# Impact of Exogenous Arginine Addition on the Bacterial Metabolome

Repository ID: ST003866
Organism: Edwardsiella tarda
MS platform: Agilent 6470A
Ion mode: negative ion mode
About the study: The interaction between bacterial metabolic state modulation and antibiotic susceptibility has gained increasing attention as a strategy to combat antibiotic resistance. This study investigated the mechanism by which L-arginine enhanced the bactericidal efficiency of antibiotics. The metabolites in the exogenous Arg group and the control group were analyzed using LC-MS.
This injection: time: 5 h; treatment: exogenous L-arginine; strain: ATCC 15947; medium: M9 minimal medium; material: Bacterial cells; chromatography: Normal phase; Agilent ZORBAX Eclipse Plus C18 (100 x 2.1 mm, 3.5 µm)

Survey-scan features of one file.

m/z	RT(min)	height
205.071	5.54	6.2e5
487.144	5.54	6.2e5
417.178	5.54	6.1e5
834.401	5.54	5.8e5
828.441	5.54	5.0e5
201.017	5.54	4.8e5
614.352	5.55	3.2e6
371.230	5.55	2.9e6
328.224	5.55	2.8e6
429.235	5.55	2.0e6
498.293	5.55	1.9e6
378.167	5.55	1.6e6
486.292	5.55	1.4e6
503.288	5.55	1.0e6
171.006	5.55	9.1e5
331.141	5.55	9.0e5
759.353	5.55	8.5e5
618.295	5.55	8.0e5
1117.519	5.55	7.7e5
357.107	5.55	7.4e5
622.357	5.55	7.3e5
691.354	5.55	6.9e5
743.359	5.55	6.7e5
868.941	5.55	6.6e5
451.085	5.55	6.5e5
529.263	5.55	5.8e5
370.162	5.55	5.6e5
328.151	5.55	5.4e5
259.021	5.55	5.1e5
298.141	5.55	4.7e5
142.991	5.56	2.4e6
147.044	5.56	1.4e6
277.155	5.56	1.3e6
500.273	5.56	1.3e6
311.957	5.56	1.2e6
297.978	5.56	1.1e6
465.144	5.56	1.1e6
299.078	5.56	1.1e6
217.071	5.56	9.7e5
244.028	5.56	9.6e5
435.188	5.56	8.8e5
557.294	5.56	7.2e5
187.006	5.56	6.9e5
175.039	5.57	2.7e6
220.954	5.57	8.6e5
435.151	5.57	8.0e5
189.017	5.57	7.1e5
188.092	5.57	5.9e5
243.027	5.57	5.6e5
836.378	5.57	5.4e5
489.272	5.58	3.6e6
190.050	5.58	3.3e6
372.214	5.58	2.8e6
185.027	5.58	1.3e6
435.225	5.58	1.1e6
456.283	5.58	9.6e5
312.156	5.58	9.2e5
744.381	5.58	8.8e5
557.331	5.58	8.3e5
558.278	5.58	8.3e5
685.390	5.58	7.8e5
146.060	5.58	7.6e5
240.124	5.58	7.6e5
408.211	5.58	7.2e5
463.256	5.58	5.8e5
431.169	5.58	5.8e5
673.297	5.58	5.5e5
528.303	5.58	5.3e5
673.340	5.58	4.9e5
233.024	5.58	4.5e5
384.143	5.59	4.0e6
357.214	5.59	3.5e6
241.119	5.59	3.0e6
287.078	5.59	2.1e6
265.030	5.59	1.6e6
239.014	5.59	1.3e6
180.991	5.59	1.2e6
306.004	5.59	1.0e6
153.018	5.59	1.0e6
546.278	5.59	1.0e6
585.325	5.59	8.8e5
500.309	5.59	7.6e5
414.153	5.59	7.1e5
187.013	5.59	7.1e5
185.006	5.59	7.0e5
468.161	5.59	6.7e5
425.277	5.59	6.6e5
259.013	5.59	6.2e5
218.049	5.59	6.2e5
211.001	5.59	5.2e5
722.338	5.60	3.6e6
330.203	5.60	2.6e6
300.193	5.60	2.5e6
281.100	5.60	1.5e6
606.290	5.60	1.0e6
1071.534	5.60	1.0e6
657.347	5.60	9.3e5
523.219	5.60	9.2e5
203.013	5.60	8.5e5
224.056	5.60	8.4e5
203.092	5.60	8.4e5
485.273	5.60	8.3e5
288.997	5.60	8.1e5
445.211	5.60	7.3e5
319.983	5.60	7.2e5
101.060	5.60	6.8e5
527.320	5.60	6.0e5
468.282	5.60	5.9e5
493.156	5.61	3.5e6
314.208	5.61	3.2e6
254.101	5.61	3.1e6
322.950	5.61	2.9e6
324.947	5.61	2.7e6
151.039	5.61	2.3e6
251.056	5.61	2.1e6
233.004	5.61	2.1e6
241.108	5.61	1.5e6
399.261	5.61	1.4e6
113.060	5.61	1.4e6
315.085	5.61	1.3e6
247.003	5.61	9.2e5
326.944	5.61	8.7e5
247.118	5.61	8.3e5
671.363	5.61	7.5e5
245.093	5.61	7.2e5
213.076	5.61	7.1e5
125.096	5.61	7.0e5
471.211	5.61	6.7e5
129.062	5.61	5.9e5
325.105	5.61	5.8e5
183.007	5.61	5.7e5
445.230	5.61	5.5e5
316.166	5.61	5.4e5
1082.517	5.61	5.3e5
340.116	5.61	4.9e5
125.001	5.61	4.5e5
1153.552	5.62	2.2e6
576.271	5.62	2.0e6
812.491	5.62	1.5e6
313.031	5.62	1.1e6
469.266	5.62	1.1e6
677.316	5.62	1.0e6
451.146	5.62	9.0e5
887.406	5.62	8.2e5
208.095	5.62	7.7e5
285.063	5.62	6.8e5
287.186	5.62	6.8e5
496.314	5.62	6.4e5
703.887	5.62	6.0e5
559.252	5.62	5.7e5
225.007	5.63	3.3e6
477.235	5.63	9.9e5
119.049	5.63	9.3e5
344.219	5.63	8.9e5
243.124	5.63	8.2e5
297.157	5.63	7.5e5
536.182	5.63	6.4e5
339.988	5.63	5.9e5
144.922	5.64	3.5e6
188.997	5.64	2.5e6
171.065	5.64	1.8e6
154.014	5.64	1.7e6
251.015	5.64	1.4e6
355.116	5.64	1.3e6
406.198	5.64	1.3e6
200.997	5.64	1.1e6
231.008	5.64	1.1e6
362.952	5.64	9.9e5
127.075	5.64	9.6e5
742.417	5.64	9.4e5
427.256	5.64	6.8e5
283.083	5.64	6.7e5
171.102	5.64	6.1e5
406.234	5.64	5.5e5
250.995	5.65	4.0e6
342.240	5.65	3.6e6
299.016	5.65	3.3e6
428.251	5.65	2.1e6
441.272	5.65	1.8e6
411.261	5.65	1.7e6
734.339	5.65	1.6e6
380.180	5.65	1.6e6
686.374	5.65	1.6e6
234.983	5.65	1.4e6
164.034	5.65	1.3e6
159.006	5.65	1.1e6
322.977	5.65	9.1e5
484.314	5.65	8.3e5
463.220	5.65	7.7e5
631.369	5.65	7.3e5
374.208	5.65	7.1e5
631.220	5.65	7.0e5
405.214	5.65	6.5e5
449.204	5.65	6.2e5
213.018	5.65	5.1e5
364.188	5.65	5.0e5
339.121	5.66	2.4e6
271.021	5.66	1.9e6
174.055	5.66	1.8e6
459.246	5.66	1.4e6
470.298	5.66	9.9e5
229.144	5.66	8.7e5
217.108	5.66	8.0e5
207.008	5.66	7.8e5
299.172	5.66	7.3e5
491.251	5.66	6.9e5
155.070	5.67	2.3e6
567.351	5.67	2.0e6
273.077	5.67	1.8e6
181.050	5.67	1.7e6
334.177	5.67	1.7e6
264.088	5.67	1.5e6
431.193	5.67	9.3e5
348.193	5.67	6.9e5
503.117	5.67	6.9e5
368.162	5.67	6.7e5
528.304	5.67	6.4e5
391.198	5.67	6.1e5
136.039	5.67	6.0e5
164.071	5.67	5.1e5
217.012	5.68	2.4e6
192.066	5.68	1.8e6
804.369	5.68	1.2e6
240.085	5.68	9.2e5
481.135	5.68	8.2e5
118.029	5.68	7.7e5
154.063	5.68	7.5e5
719.291	5.68	7.4e5
662.317	5.68	7.4e5
243.088	5.69	1.4e6
475.256	5.69	1.0e6
413.277	5.69	9.6e5
445.246	5.69	8.4e5
199.097	5.69	7.2e5
221.024	5.69	6.0e5
264.124	5.69	5.8e5
514.324	5.69	5.7e5
502.268	5.69	5.6e5
280.952	5.70	3.4e6
255.026	5.70	3.1e6
283.119	5.70	2.7e6
580.297	5.70	2.5e6
331.021	5.70	2.5e6
439.292	5.70	2.4e6
392.183	5.70	2.4e6
672.336	5.70	2.3e6
796.372	5.70	2.0e6
375.131	5.70	1.5e6
695.333	5.70	1.2e6
692.306	5.70	1.1e6
376.224	5.70	1.0e6
1084.061	5.70	9.2e5
130.086	5.70	8.3e5
332.146	5.70	7.8e5
548.273	5.70	7.3e5
421.136	5.70	6.4e5
760.853	5.70	6.1e5
443.287	5.70	5.4e5
146.938	5.70	5.2e5
259.119	5.70	5.0e5
289.031	5.70	4.9e5
189.055	5.70	4.9e5
340.187	5.71	2.3e6
263.051	5.71	1.0e6
204.066	5.71	9.1e5
187.038	5.71	8.1e5
187.060	5.71	7.8e5
111.080	5.71	7.8e5
341.089	5.71	7.6e5
327.110	5.71	7.1e5
540.340	5.71	5.9e5
225.017	5.71	4.7e5
179.034	5.72	4.0e6
162.998	5.72	3.9e6
235.061	5.72	3.4e6
257.005	5.72	3.2e6
206.082	5.72	2.3e6
159.044	5.72	1.3e6
542.319	5.72	1.1e6
569.367	5.72	9.2e5
219.008	5.72	8.9e5
333.056	5.72	8.5e5
303.048	5.72	7.2e5
155.011	5.72	6.4e5
236.979	5.73	2.7e6
441.308	5.73	1.3e6
457.267	5.73	1.1e6
215.013	5.73	1.0e6
356.255	5.73	9.9e5
367.066	5.73	9.8e5
158.986	5.73	7.9e5
612.373	5.73	7.1e5
231.123	5.73	6.9e5
117.018	5.73	5.2e5
317.004	5.74	3.7e6
1076.064	5.74	2.7e6
345.119	5.74	1.6e6
866.360	5.74	1.1e6
225.074	5.74	9.0e5
510.329	5.74	8.7e5
1087.057	5.74	7.4e5
498.330	5.74	6.8e5
175.018	5.74	4.9e5
147.044	5.75	3.4e6
471.282	5.75	2.2e6
301.030	5.75	1.3e6
1019.868	5.75	1.3e6
267.046	5.75	7.5e5
496.937	5.75	7.5e5
423.166	5.75	6.6e5
680.436	5.75	6.0e5
309.978	5.75	6.0e5
274.995	5.76	3.5e6
261.134	5.76	3.3e6
217.108	5.76	1.4e6
166.014	5.76	7.3e5
357.084	5.76	6.5e5
357.037	5.76	5.8e5
257.151	5.77	2.2e6
202.109	5.77	2.1e6
567.351	5.77	1.9e6
232.097	5.77	1.8e6
341.023	5.77	1.7e6
205.029	5.77	1.4e6
245.150	5.77	1.3e6
327.988	5.77	1.2e6
198.982	5.77	1.2e6
314.009	5.77	7.4e5
256.155	5.77	6.9e5
538.361	5.77	6.2e5
290.971	5.77	5.9e5
149.001	5.77	4.8e5
228.993	5.78	1.9e6
115.075	5.78	1.2e6
223.061	5.78	1.0e6
159.102	5.78	1.0e6
351.071	5.78	1.0e6
620.240	5.78	8.4e5
359.125	5.78	8.1e5
303.913	5.78	5.9e5
164.034	5.79	1.4e6
201.076	5.79	1.2e6
147.005	5.79	1.0e6
246.983	5.79	9.5e5
189.076	5.79	8.7e5
253.030	5.79	7.2e5
225.113	5.79	4.7e5
225.007	5.80	3.0e6
154.991	5.80	2.9e6
202.993	5.80	2.8e6
114.933	5.80	2.7e6
174.998	5.80	2.1e6
169.007	5.80	1.8e6
284.981	5.80	1.3e6
482.975	5.80	1.3e6
135.005	5.80	1.2e6
181.050	5.80	7.7e5
268.117	5.80	6.8e5
233.930	5.80	6.5e5
285.036	5.80	6.5e5
116.904	5.80	6.4e5
124.015	5.80	5.8e5
195.024	5.80	5.4e5
217.029	5.80	4.9e5
313.188	5.81	3.9e6
286.996	5.81	3.7e6
453.308	5.81	2.3e6
190.993	5.81	2.0e6
227.092	5.81	1.5e6
436.971	5.81	1.4e6
128.996	5.81	1.2e6
269.042	5.81	8.8e5
137.001	5.81	7.9e5
151.075	5.81	7.9e5
133.922	5.81	7.8e5
260.916	5.81	7.3e5
116.951	5.81	6.0e5
104.953	5.81	5.9e5
371.901	5.82	1.2e6
435.129	5.83	3.9e6
349.012	5.83	3.6e6
280.952	5.83	3.4e6
570.351	5.83	3.3e6
239.053	5.83	2.2e6
261.036	5.83	2.2e6
329.022	5.83	1.7e6
191.013	5.83	1.6e6
192.928	5.83	1.3e6
231.123	5.83	1.0e6
298.069	5.83	9.8e5
103.919	5.83	9.6e5
125.001	5.83	6.0e5
113.007	5.83	5.9e5
301.011	5.84	3.8e6
178.992	5.84	2.4e6
177.055	5.84	2.2e6
363.027	5.84	2.0e6
219.951	5.84	1.1e6
211.917	5.84	1.1e6
487.292	5.84	1.1e6
